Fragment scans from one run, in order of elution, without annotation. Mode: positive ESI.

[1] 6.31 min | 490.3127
89.058 121
133.085 109
155.100 55
177.111 86
479.321 37
487.301 112
487.360 322
487.802 64
488.361 143
490.311 999

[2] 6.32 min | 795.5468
89.057 5
133.083 6
407.327 8
408.330 11
791.591 13
792.591 10
793.528 21
795.545 999

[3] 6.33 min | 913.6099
89.059 7
909.658 39
910.666 17
913.610 999

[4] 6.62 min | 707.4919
704.548 7
707.492 999

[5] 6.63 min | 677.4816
677.482 999

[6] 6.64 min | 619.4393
540.007 12
619.440 999

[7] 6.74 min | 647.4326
124.083 14
270.319 34
283.262 30
331.208 13
391.294 21
644.391 16
644.434 13
645.351 16
645.462 14
647.435 999

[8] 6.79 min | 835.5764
175.097 12
184.074 38
283.260 15
392.299 14
831.552 11
831.619 14
832.562 14
833.510 17
833.561 13
835.577 999

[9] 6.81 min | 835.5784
184.073 36
383.276 16
391.293 14
392.299 13
793.522 24
832.517 16
832.566 18
832.603 15
833.506 20
835.577 999

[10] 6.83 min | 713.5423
101.095 121
115.110 694
117.090 192
173.153 999
174.156 173
175.130 231
231.195 439
233.175 134
289.236 94
713.549 86

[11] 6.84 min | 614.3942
89.058 54
133.084 54
177.108 46
210.113 30
221.131 32
603.408 46
611.386 62
611.914 110
612.416 103
614.391 999

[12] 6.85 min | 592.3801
89.058 51
133.087 23
188.108 29
581.385 37
581.893 34
589.391 132
589.428 296
589.904 64
590.430 143
592.380 999

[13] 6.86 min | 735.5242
732.579 6
735.524 999

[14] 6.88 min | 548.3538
89.058 58
133.087 30
177.114 25
537.866 28
545.401 109
545.841 45
545.875 61
546.366 37
546.402 46
548.352 999

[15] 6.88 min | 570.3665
89.057 35
133.083 53
177.108 29
559.880 40
567.358 26
567.439 30
567.879 50
568.390 62
568.451 27
570.366 999

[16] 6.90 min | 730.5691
115.110 185
133.085 88
173.152 263
177.112 92
231.196 74
311.295 102
347.288 69
475.306 68
713.537 67
730.566 999

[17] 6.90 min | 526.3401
89.058 40
133.085 43
177.111 29
210.117 32
515.349 45
515.849 31
523.326 43
523.829 41
523.864 29
526.339 999

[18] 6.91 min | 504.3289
89.057 56
133.085 61
177.112 47
188.103 25
210.118 30
395.224 35
501.330 33
501.377 81
502.359 37
504.327 999

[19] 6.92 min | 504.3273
89.058 42
133.085 30
188.102 31
493.334 40
493.838 33
501.322 59
501.370 69
501.819 31
502.371 31
504.326 999

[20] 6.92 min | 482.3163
89.057 67
124.080 22
133.084 52
155.099 24
166.092 22
177.112 37
373.215 24
471.321 32
479.305 31
482.314 999

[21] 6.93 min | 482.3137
89.058 38
133.085 42
166.090 19
177.110 29
188.104 26
373.213 30
471.323 30
479.305 30
479.805 23
482.313 999

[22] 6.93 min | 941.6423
133.084 7
937.691 27
938.690 15
941.642 999

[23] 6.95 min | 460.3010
89.057 40
133.085 35
166.090 20
177.114 36
188.104 22
351.199 17
457.296 29
457.350 22
457.800 32
460.300 999

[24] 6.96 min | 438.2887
89.057 73
133.085 52
155.100 30
166.092 14
177.114 26
329.185 15
435.279 26
435.782 65
436.275 22
438.287 999

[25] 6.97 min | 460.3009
133.084 25
210.116 21
351.200 28
449.313 29
457.304 83
457.353 73
457.794 28
458.319 66
458.359 40
460.301 999

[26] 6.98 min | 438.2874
89.058 56
133.085 37
157.098 45
421.353 21
435.280 55
435.353 87
435.781 105
436.266 18
436.360 106
438.287 999

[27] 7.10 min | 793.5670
789.614 7
793.566 999

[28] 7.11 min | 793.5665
789.618 7
790.613 5
793.566 999

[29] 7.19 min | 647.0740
89.057 66
117.088 55
133.087 57
166.088 47
177.113 86
210.116 46
643.436 40
645.082 215
645.419 134
647.068 999

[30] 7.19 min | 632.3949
89.056 73
133.085 91
144.078 69
177.111 59
232.130 62
624.734 68
630.048 56
630.408 221
630.740 220
632.394 999
